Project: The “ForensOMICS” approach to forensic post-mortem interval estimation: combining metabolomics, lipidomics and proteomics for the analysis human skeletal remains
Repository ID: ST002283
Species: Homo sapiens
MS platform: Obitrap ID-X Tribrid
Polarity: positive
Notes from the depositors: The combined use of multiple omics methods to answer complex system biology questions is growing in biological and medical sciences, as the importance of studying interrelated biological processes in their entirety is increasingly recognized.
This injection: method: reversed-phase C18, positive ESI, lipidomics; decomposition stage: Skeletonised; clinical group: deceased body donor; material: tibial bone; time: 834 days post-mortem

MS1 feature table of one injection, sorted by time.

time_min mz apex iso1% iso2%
2.05 398.3273 2.2e5 - -
2.05 470.3689 2.2e5 - -
2.05 378.3313 2.1e5 - -
2.05 510.1678 1.9e5 - -
2.05 414.3227 1.8e5 - -
2.08 534.0530 5.1e5 - -
2.08 604.3848 3.3e5 - -
2.08 519.3768 3.3e5 - -
2.08 642.4789 2.6e5 - -
2.08 541.4152 2.5e5 - -
2.08 708.4905 2.4e5 - -
2.08 735.0232 2.2e5 - -
2.08 880.1138 9.6e5 - -
2.08 584.4736 9.4e5 - -
2.08 557.9153 9.0e5 - -
2.08 834.6148 9.0e5 - -
2.08 898.6097 8.7e5 43 -
2.08 776.5733 8.7e5 54 -
2.08 513.3875 8.6e5 - -
2.08 466.4108 8.4e5 33 -
2.08 572.4347 8.4e5 - -
2.08 579.9285 8.3e5 - -
2.08 616.4596 8.1e5 46 -
2.08 496.3852 7.8e5 - -
2.08 792.5637 7.8e5 - -
2.08 860.6665 7.7e5 - -
2.08 628.4635 7.4e5 - -
2.08 992.7455 7.4e5 63 -
2.08 1080.7978 7.4e5 73 -
2.08 557.4453 7.4e5 29 -
2.08 510.4369 7.3e5 23 -
2.08 904.6931 7.2e5 61 -
2.08 1168.8497 7.2e5 74 -
2.08 584.4374 6.9e5 - -
2.08 658.4749 6.6e5 - -
2.08 548.3937 6.4e5 - -
2.08 672.4898 6.3e5 - -
2.08 577.7447 6.1e5 - -
2.08 800.5610 6.1e5 - -
2.08 816.6404 6.1e5 - -
2.08 901.6247 6.1e5 - -
2.08 491.2930 5.9e5 30 -
2.08 620.4383 5.8e5 - -
2.08 439.3832 5.8e5 - -
2.08 672.5261 5.6e5 - -
2.08 607.0952 5.5e5 - -
2.08 532.3854 5.5e5 30 -
2.08 716.5159 5.4e5 - -
2.08 964.7144 5.3e5 - -
2.08 594.4455 5.2e5 - -
2.08 553.7255 5.0e5 - -
2.08 496.3066 5.0e5 37 -
2.08 1125.8268 4.9e5 - -
2.08 622.1054 4.7e5 - -
2.08 702.5013 4.6e5 - -
2.08 749.0390 4.6e5 - -
2.08 459.4897 4.5e5 - -
2.08 673.4948 4.5e5 - -
2.08 1096.7922 4.4e5 72 -
2.08 1140.8183 4.3e5 - -
2.08 664.4634 4.3e5 - -
2.08 554.4630 4.3e5 - -
2.08 772.6144 4.2e5 - -
2.08 481.2793 4.2e5 - -
2.08 717.5212 4.0e5 - -
2.08 609.3400 4.0e5 39 -
2.08 760.5782 4.0e5 - -
2.08 1184.8452 3.8e5 - -
2.08 575.4134 3.8e5 - -
2.08 668.9845 3.6e5 - -
2.08 949.7227 3.6e5 - -
2.08 619.4398 3.5e5 - -
2.08 744.5842 3.5e5 - -
2.08 482.3695 3.5e5 - -
2.08 793.0646 3.5e5 - -
2.08 788.6096 3.5e5 - -
2.08 421.3532 3.4e5 - -
2.08 880.6150 3.4e5 - -
2.08 924.1394 3.2e5 - -
2.08 815.0777 3.2e5 - -
2.08 1053.7707 3.2e5 - -
2.08 746.5263 3.1e5 - -
2.08 921.6922 2.9e5 - -
2.08 497.4249 2.9e5 - -
2.08 491.8765 2.9e5 - -
2.08 423.3888 2.8e5 - -
2.08 485.3570 2.8e5 - -
2.08 563.7378 2.8e5 - -
2.08 848.6320 2.7e5 - -
2.08 572.4637 2.7e5 - -
2.08 480.3903 2.6e5 - -
2.08 837.0900 2.6e5 - -
2.08 752.5171 2.6e5 - -
2.08 632.4156 2.6e5 - -
2.08 888.6120 2.5e5 - -
2.08 656.5312 2.4e5 - -
2.08 568.3639 2.3e5 - -
2.08 358.2595 2.3e5 - -
2.08 779.0492 2.2e5 - -
2.08 833.6401 2.2e5 - -
